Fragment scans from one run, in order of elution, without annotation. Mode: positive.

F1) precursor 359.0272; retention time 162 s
359.0267/100,
91.0564/89,
73.0460/69,
342.9955/18,
344.9754/13,
324.9854/11,
341.0166/10,
236.0572/4,
238.0551/4,
61.0099/3,
71.0850/3,
162.0203/3,
75.0253/2,
164.0164/2

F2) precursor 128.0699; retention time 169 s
82.0643/100,
70.0645/83,
100.0748/78,
128.0699/49,
55.0538/34,
57.0442/12,
67.0410/10,
110.0589/9,
54.0334/8,
53.0381/6,
51.9395/5,
80.0488/5,
56.0491/5,
72.0438/5,
68.0490/4,
83.0724/4,
86.0592/4,
65.0379/3

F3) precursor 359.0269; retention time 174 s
359.0265/100,
91.0564/77,
73.0460/60,
342.9951/15,
344.9745/13,
324.9849/13,
341.0171/8,
57.0694/3,
289.0030/2,
75.0254/2,
71.0850/2

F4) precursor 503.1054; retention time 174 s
300.0610/100,
167.0543/88,
299.0604/86,
91.0566/49,
73.0461/45,
149.0438/41,
345.9750/38,
168.0551/24,
416.0349/18,
344.9746/17,
150.0448/17,
239.0936/14,
240.0951/12,
360.0283/12,
281.0492/11,
282.0518/9,
284.0304/8,
415.0351/6

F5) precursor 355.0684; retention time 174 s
91.0566/100,
73.0461/71,
286.0084/68,
285.0081/26,
92.0561/15,
269.9777/15,
74.0455/12,
268.9765/5,
74.0498/5,
267.9967/5,
304.0200/4,
61.0099/3,
143.8597/2,
205.1713/2

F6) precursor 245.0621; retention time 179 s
100.9903/100,
56.9645/98,
98.9747/92,
179.0216/69,
116.9852/61,
161.0112/53,
119.0008/34,
134.9957/26,
143.0008/21,
197.0321/20,
203.0215/8,
177.0060/8,
170.0164/8,
126.9983/7,
136.0034/7,
221.0319/6,
205.0372/5,
145.0161/4

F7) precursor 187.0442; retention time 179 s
119.0180/100,
137.0285/51,
56.9643/20,
145.0337/12,
101.0076/11,
163.0443/9,
100.9902/5,
69.0329/4

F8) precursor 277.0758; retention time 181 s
235.1681/100,
57.0693/39,
179.1055/22,
205.0546/21,
119.0178/18,
187.0442/14,
145.0334/9,
105.0022/8,
191.0388/6,
101.0077/6,
219.1370/5,
68.9814/3,
173.0290/3,
123.0432/3,
81.0696/3,
86.9919/3,
137.0291/3

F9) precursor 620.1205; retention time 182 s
457.0576/100,
369.0267/59,
620.1213/57,
351.0161/28,
439.0484/25,
333.0056/23,
475.0665/16,
293.9944/12,
307.0266/12,
244.9748/11,
513.0745/10,
367.0158/9,
262.9841/9,
448.0527/7,
312.0055/7,
325.0364/6,
411.0527/6,
268.0157/6

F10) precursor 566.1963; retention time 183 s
403.1336/100,
258.0810/46,
385.1233/46,
222.0599/37,
240.0708/34,
136.0748/25,
386.1054/14,
367.1124/8,
339.1200/5,
358.1137/5,
324.1059/4,
124.9293/4

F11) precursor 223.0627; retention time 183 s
134.0954/100,
210.0110/91,
157.0177/65,
194.0456/47,
170.0954/44,
57.0695/43,
58.0391/29,
92.0660/29,
158.0233/27

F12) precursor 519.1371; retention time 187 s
299.0602/100,
167.0541/39,
91.0564/21,
149.0437/20,
344.9744/20,
73.0460/18,
281.0505/13,
239.0936/9,
359.0268/8,
415.0349/8,
225.0416/7,
283.0284/6,
223.0627/5,
221.0836/3

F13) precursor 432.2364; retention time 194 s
319.1526/100,
224.0795/37,
337.1628/19,
301.1426/12,
91.0569/11,
206.0692/10,
98.9836/7,
189.0425/7,
207.0533/6,
300.0856/6,
56.9645/6,
73.0465/5,
302.1268/5,
362.0249/5,
188.0584/5,
160.0639/4,
299.0886/3,
336.9763/3

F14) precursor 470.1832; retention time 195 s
470.1826/100,
375.1103/33,
357.1003/23,
274.0257/21,
256.0156/17,
393.1211/10,
290.0223/8,
246.0338/7,
228.0208/6,
186.9216/6,
262.0265/6,
226.0430/5,
244.0110/5,
316.0313/4,
66.0422/4

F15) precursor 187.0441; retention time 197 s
119.0180/100,
137.0285/28,
101.0075/25,
56.9643/25,
145.0335/12,
163.0438/4,
100.9902/4,
129.0726/4,
69.0328/4,
144.9966/3,
105.0023/3,
130.9808/3,
59.0487/3,
84.9591/2,
83.0676/2,
145.1001/2,
131.0179/2,
82.9974/2

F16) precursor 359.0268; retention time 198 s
359.0265/100,
91.0564/89,
73.0460/72,
342.9953/18,
344.9748/18,
324.9852/14,
341.0163/10,
81.0693/3,
326.9665/3,
75.0253/2,
71.0850/2,
93.0531/2,
57.0694/2

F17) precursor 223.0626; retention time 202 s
209.0103/100,
91.0562/22,
73.0458/20,
207.0319/14,
223.0622/10,
192.9623/9,
180.9595/6,
208.9557/5,
84.9592/4,
139.0486/4,
166.9438/4,
178.9470/4,
56.9641/3,
149.0222/3,
69.0691/3,
67.0536/3,
93.0691/3,
81.0692/3

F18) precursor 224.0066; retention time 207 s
101.9488/100,
56.9642/75,
210.0106/71,
119.9593/42,
133.0162/24,
179.0215/22,
208.9537/21,
208.0334/20,
166.9452/19,
180.9609/17,
161.0108/13,
137.9702/12,
115.0063/12,
197.0310/12,
209.0109/10,
73.0459/10

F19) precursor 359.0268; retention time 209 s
359.0266/100,
91.0564/77,
73.0460/65,
344.9750/19,
342.9951/16,
324.9852/12,
341.0178/8,
93.0535/3,
61.0099/3,
71.0848/2,
57.0695/2,
93.0358/2

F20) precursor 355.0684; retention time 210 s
91.0565/100,
286.0086/61,
73.0461/58,
285.0080/23,
92.0561/12,
269.9772/10,
74.0457/9,
268.9776/7,
74.0497/5,
216.0877/2,
58.9284/2,
123.1134/2,
340.8338/2

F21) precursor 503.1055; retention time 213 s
299.0604/100,
167.0546/62,
149.0440/31,
91.0568/31,
344.9750/30,
73.0463/27,
239.0939/16,
415.0349/15,
359.0273/14,
281.0503/12,
283.0291/8,
221.0829/3,
326.9653/2,
61.0101/2

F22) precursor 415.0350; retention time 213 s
344.9746/100,
91.0564/91,
73.0460/60,
415.0346/24,
326.9655/8,
61.0098/4,
313.2043/4,
344.9257/3,
362.9838/2,
75.0254/2,
345.0246/2

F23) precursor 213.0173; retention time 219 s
84.9589/100,
203.0328/30,
56.9643/18,
102.9693/15,
166.9446/11,
184.9554/6,
85.9905/5,
185.0222/4,
194.9389/4,
55.0538/3,
142.0176/3,
144.9962/3,
67.0535/2,
69.0694/2,
110.9854/2

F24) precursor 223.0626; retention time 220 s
209.0105/100,
73.0461/23,
91.0566/19,
223.0624/13,
207.0323/13,
166.9452/6,
84.9591/5,
192.9632/5,
191.0003/5,
180.9603/5,
208.9882/5,
79.0536/4,
208.9566/4,
69.0695/4,
56.9643/4,
164.9649/3,
169.0339/3,
57.0695/3

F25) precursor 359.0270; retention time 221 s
359.0266/100,
91.0564/81,
73.0460/66,
344.9748/21,
342.9957/14,
324.9850/13,
341.0175/10,
57.0692/3,
61.0100/2

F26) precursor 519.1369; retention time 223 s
299.0601/100,
167.0541/44,
91.0564/23,
344.9744/22,
149.0436/21,
73.0460/20,
281.0501/10,
415.0358/10,
359.0273/10,
239.0935/8,
283.0288/7,
225.0417/6,
223.0624/5,
326.9659/2

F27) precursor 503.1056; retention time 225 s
299.0602/100,
167.0546/67,
344.9746/28,
149.0441/28,
91.0569/26,
73.0464/25,
239.0938/15,
359.0266/12,
415.0349/11,
281.0498/10,
283.0289/7,
221.0831/4

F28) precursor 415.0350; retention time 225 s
344.9747/100,
91.0564/92,
73.0460/69,
415.0349/22,
326.9651/9,
345.0233/4,
313.2032/4,
61.0098/3,
167.0544/2,
399.0052/2

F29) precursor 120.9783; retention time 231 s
84.9588/100,
56.9642/58,
102.9693/13,
70.9795/5,
65.0379/5,
106.9998/4,
88.9896/4,
88.9517/4,
60.9571/4,
120.9797/2

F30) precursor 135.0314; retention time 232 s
84.9589/100,
56.9643/35,
102.9694/12,
120.9799/2

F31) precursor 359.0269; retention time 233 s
359.0267/100,
91.0564/79,
73.0460/60,
344.9750/21,
342.9954/16,
324.9854/12,
341.0177/9,
326.9670/2,
75.0254/2,
93.0534/2

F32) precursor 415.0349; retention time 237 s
344.9744/100,
91.0563/93,
73.0460/72,
415.0349/23,
326.9652/8,
313.2031/5,
61.0098/4,
79.0202/3,
331.2100/3,
344.9249/2,
75.0255/2,
345.9860/2,
335.8143/2

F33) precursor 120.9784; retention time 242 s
84.9589/100,
56.9643/63,
102.9694/13,
70.9796/7,
65.0380/6,
88.9897/6,
106.9999/5,
88.9518/5,
60.9571/4,
95.0483/2

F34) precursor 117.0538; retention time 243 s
84.9589/100,
56.9643/96,
102.9694/12

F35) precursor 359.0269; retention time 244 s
359.0265/100,
91.0564/93,
73.0460/73,
344.9748/29,
342.9951/17,
324.9852/16,
341.0172/9,
75.0255/3,
326.9667/2,
93.0535/2,
57.0695/2

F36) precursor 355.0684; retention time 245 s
91.0565/100,
286.0085/72,
73.0461/69,
285.0084/31,
92.0561/16,
74.0456/14,
269.9776/13,
268.9767/7,
107.9662/6,
74.0497/6,
304.0215/5,
61.0099/4,
196.9498/3,
75.0254/3

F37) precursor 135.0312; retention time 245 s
84.9588/100,
56.9642/35,
102.9692/12,
106.9998/2,
120.9797/2

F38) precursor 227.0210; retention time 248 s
70.0645/100,
84.9591/100,
56.9644/93,
204.9995/93,
67.0536/87,
142.0854/76,
190.9836/70,
109.1003/64,
210.9893/58,
211.0548/57,
186.9885/56,
57.0695/55,
60.0802/52,
147.8450/43

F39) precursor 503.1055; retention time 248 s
300.0610/100,
167.0544/87,
299.0605/84,
73.0462/44,
91.0566/43,
149.0439/36,
168.0549/29,
345.9755/28,
344.9750/22,
360.0276/17,
416.0358/17,
239.0934/14,
240.0946/13,
281.0514/11,
150.0452/11,
107.9663/10,
359.0272/9,
282.0510/9

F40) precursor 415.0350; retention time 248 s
344.9745/100,
91.0564/100,
73.0460/77,
415.0349/22,
326.9659/8,
313.2026/4,
345.0240/3,
75.0252/3,
61.0098/2,
344.9258/2,
331.2112/2

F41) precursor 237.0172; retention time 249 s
84.9589/100,
223.0624/24,
102.9694/20,
91.0565/16,
56.9643/10,
120.9799/8,
227.0325/6,
107.0514/5,
138.9902/3,
69.0693/2,
225.0418/2,
55.0539/2

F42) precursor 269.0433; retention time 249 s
84.9587/100,
255.0269/21,
227.0321/17,
102.9691/13,
237.0164/5,
56.9642/5,
209.0217/5,
81.0692/3,
136.0746/3,
60.0439/3,
245.0417/3,
120.9798/3,
242.9229/3,
165.0527/2

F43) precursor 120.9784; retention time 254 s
84.9589/100,
56.9643/67,
102.9694/13,
70.9796/8,
65.0380/8,
88.9897/6,
88.9518/6,
107.0000/6,
60.9572/6

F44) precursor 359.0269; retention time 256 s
359.0266/100,
91.0564/87,
73.0460/45,
344.9750/25,
342.9955/17,
324.9850/9,
75.0252/3,
61.0099/3,
105.0725/2,
57.0694/2,
93.0355/2,
345.0187/2,
341.0185/2

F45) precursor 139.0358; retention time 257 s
84.9589/100,
56.9643/39,
88.9518/29,
102.9693/12,
60.9571/12,
95.0119/8,
70.9796/8,
106.9999/6,
88.9897/6,
55.0538/4,
95.0482/4,
111.0225/4,
93.0690/3,
79.0535/3,
106.9622/3,
97.0639/3,
67.0537/3,
55.0173/2

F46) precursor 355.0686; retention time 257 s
91.0566/100,
73.0461/72,
286.0087/71,
285.0085/26,
269.9774/13,
92.0560/12,
74.0457/10,
74.0497/5,
268.9778/4,
268.0020/3,
105.0728/3,
99.8942/2

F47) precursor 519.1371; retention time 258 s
300.0610/100,
299.0601/90,
167.0542/57,
91.0566/36,
149.0437/34,
345.9743/29,
73.0462/26,
168.0547/20,
344.9736/18,
240.0946/12,
239.0938/11,
281.0489/10,
225.0407/10,
107.9658/10,
416.0300/9,
283.0266/8,
282.0521/8,
150.0448/7

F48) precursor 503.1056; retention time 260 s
300.0610/100,
299.0601/89,
167.0542/88,
91.0565/50,
73.0461/44,
149.0437/42,
345.9760/36,
416.0354/30,
168.0548/28,
344.9748/18,
360.0276/16,
239.0936/15,
240.0939/15,
150.0441/11,
359.0278/11,
281.0501/11,
107.9658/10,
282.0490/9

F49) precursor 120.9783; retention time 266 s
84.9589/100,
56.9643/70,
102.9694/13,
70.9796/10,
65.0380/8,
88.9897/7,
107.0000/7,
88.9518/6,
60.9571/6,
120.9798/2

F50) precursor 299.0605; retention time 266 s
299.0602/100,
283.0290/33,
266.9975/14,
91.0564/7,
268.9770/4,
57.0693/4,
282.9936/3,
281.0519/3,
285.0061/3,
84.9589/2,
161.0176/2,
69.0692/2,
81.0690/1,
225.0418/1,
55.0538/1,
112.8499/1,
71.0850/1,
213.0020/1

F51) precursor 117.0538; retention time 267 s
84.9589/100,
56.9643/99,
102.9694/12

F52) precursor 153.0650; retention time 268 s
84.9589/100,
153.0651/20,
56.9643/18,
102.9694/14,
88.9517/10,
126.0540/5,
110.0591/4,
120.9797/3,
106.9999/3,
88.9896/2,
60.9572/2,
55.0537/2,
79.0534/2,
83.0484/2,
70.9793/2

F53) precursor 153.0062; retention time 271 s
84.9588/100,
56.9642/18,
102.9693/13,
88.9517/10,
126.0539/4,
110.0591/4,
70.9793/3,
106.9999/2,
88.9895/2,
79.0534/2,
120.9795/2

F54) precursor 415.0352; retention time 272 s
344.9742/100,
91.0563/87,
73.0460/65,
415.0341/23,
326.9657/7,
313.2023/4,
344.9248/3,
61.0097/3,
75.0254/3,
345.0239/3,
331.2131/3

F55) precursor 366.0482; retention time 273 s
208.0267/100,
226.0372/70,
278.0319/29,
250.0370/17,
144.9797/15,
217.0321/9,
98.9745/9,
162.9902/9,
126.9694/8,
110.9744/8,
128.9849/8,
262.0372/7,
296.0422/7,
152.0694/6,
306.0268/6,
236.0215/4,
268.0474/4,
304.0477/4

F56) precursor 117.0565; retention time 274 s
84.9589/100,
56.9643/96,
117.0563/25,
102.9694/13,
90.0456/10,
89.0378/4

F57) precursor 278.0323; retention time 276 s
144.9797/100,
162.9903/71,
126.9693/48,
84.9589/28,
236.1714/19,
134.0591/13,
226.0374/8,
181.0009/7,
98.9744/7,
208.0271/6,
56.9644/5,
236.0224/5,
57.0696/4,
217.0323/3,
254.0307/3,
250.0382/3,
180.1081/3,
278.0353/3

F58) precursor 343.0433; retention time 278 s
201.0172/100,
219.0277/56,
91.0565/36,
110.9745/35,
128.9849/33,
255.0277/32,
183.0067/24,
73.0461/23,
243.0278/16,
98.9744/16,
237.0169/15,
146.9955/14,
84.9589/12,
229.0122/12,
189.0058/8,
333.0594/8,
93.0534/7,
170.9959/7

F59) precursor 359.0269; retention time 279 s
359.0266/100,
91.0564/84,
73.0460/74,
344.9752/33,
342.9956/18,
324.9853/15,
341.0174/10,
61.0099/3,
105.0722/2,
57.0692/2,
75.0427/2,
81.0693/2

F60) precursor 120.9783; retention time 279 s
84.9589/100,
56.9643/78,
102.9693/13,
70.9796/13,
65.0380/10,
88.9898/9,
88.9518/8,
60.9571/8,
107.0000/7,
95.0483/3,
120.9798/2,
79.0535/2

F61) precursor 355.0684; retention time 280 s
91.0564/100,
73.0461/69,
286.0085/65,
285.0077/27,
92.0560/19,
269.9778/13,
74.0455/11,
74.0496/10,
268.9771/6,
57.0695/5,
131.1305/3

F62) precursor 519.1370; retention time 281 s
299.0601/100,
167.0541/45,
344.9746/22,
149.0437/21,
91.0564/20,
73.0460/17,
415.0351/11,
281.0504/11,
239.0934/11,
359.0272/11,
225.0413/7,
283.0292/7,
223.0625/4,
221.0836/3

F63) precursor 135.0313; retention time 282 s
84.9589/100,
56.9643/37,
102.9693/13,
106.9999/3,
88.9895/3,
70.9793/2

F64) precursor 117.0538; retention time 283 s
84.9589/100,
56.9643/95,
102.9694/12

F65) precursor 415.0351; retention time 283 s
344.9743/100,
91.0564/96,
73.0460/70,
415.0344/25,
326.9665/6,
313.2023/4,
331.2160/3,
61.0098/3,
344.9252/3,
75.0251/2,
399.0042/2,
345.0244/2

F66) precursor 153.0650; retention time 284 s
84.9594/100,
56.9646/19,
102.9699/13,
153.0658/12,
88.9522/12,
70.9799/4,
107.0004/3,
60.9574/3,
88.9901/3,
111.0436/2,
106.9629/2,
126.0546/2,
120.9804/2,
79.0539/2,
110.0595/2,
55.0540/2

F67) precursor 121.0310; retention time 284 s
84.9589/100,
56.9643/80,
80.9997/14,
70.9796/14,
102.9693/13,
62.9893/11,
65.0379/10,
88.9898/9,
88.9517/9,
106.9999/7,
60.9571/7,
121.0283/6,
95.0483/3,
91.0533/2,
93.0690/2

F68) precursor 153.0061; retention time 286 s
84.9589/100,
56.9643/18,
102.9694/13,
88.9518/12,
70.9796/3,
88.9897/3,
106.9999/3,
126.0540/3,
60.9571/3,
110.0591/2,
106.9624/2,
120.9797/2,
79.0535/2

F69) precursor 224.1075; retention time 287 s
210.0097/100,
166.9447/58,
180.9606/45,
84.9589/42,
56.9644/38,
101.9485/31,
212.9511/28,
198.9720/25,
184.9553/22,
98.9741/18,
97.9046/18,
55.9344/18

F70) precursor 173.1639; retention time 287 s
144.9965/100,
130.9809/88,
159.0123/64,
116.9653/30,
156.9965/15,
80.9443/15,
81.9521/14,
86.0956/13,
56.9643/11,
142.9809/10,
99.9627/8,
98.9548/7,
105.0026/6,
55.9339/5,
112.9707/5,
86.9920/4,
114.9707/4,
67.0536/4

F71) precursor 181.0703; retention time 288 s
84.9589/100,
149.0222/25,
167.0543/19,
181.0698/17,
102.9693/12,
163.0378/11,
56.9643/11,
149.0437/10,
166.9447/6,
163.0595/4,
121.0275/4,
124.0495/4,
169.0335/3,
65.0380/3,
135.0430/3,
95.0482/2,
79.0534/2,
120.9796/2

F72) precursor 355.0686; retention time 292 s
91.0565/100,
286.0084/63,
73.0461/60,
285.0079/26,
269.9777/15,
92.0560/12,
74.0457/11,
74.0498/6,
268.9772/6,
92.0613/4,
289.7221/3,
267.9975/3,
107.9662/3

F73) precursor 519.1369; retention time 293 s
299.0602/100,
167.0542/42,
91.0564/21,
344.9747/21,
149.0437/20,
73.0460/20,
239.0936/13,
281.0507/10,
359.0274/8,
415.0348/8,
283.0286/8,
225.0418/8,
223.0625/4,
326.9625/2

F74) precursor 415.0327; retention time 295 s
344.9745/100,
91.0564/84,
73.0460/62,
415.0342/20,
326.9655/7,
61.0097/5,
313.2024/4,
344.9255/3,
75.0253/2,
107.9655/2

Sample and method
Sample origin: Homo sapiens
Instrument: Orbitrap Fusion Lumos
Preparation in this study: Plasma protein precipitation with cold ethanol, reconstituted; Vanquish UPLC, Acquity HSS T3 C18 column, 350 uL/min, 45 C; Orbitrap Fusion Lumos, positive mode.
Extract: cold ethanol protein precipitation
Material: plasma (NIST SRM 1950)
Method: C18 HSS T3, positive mode
Project: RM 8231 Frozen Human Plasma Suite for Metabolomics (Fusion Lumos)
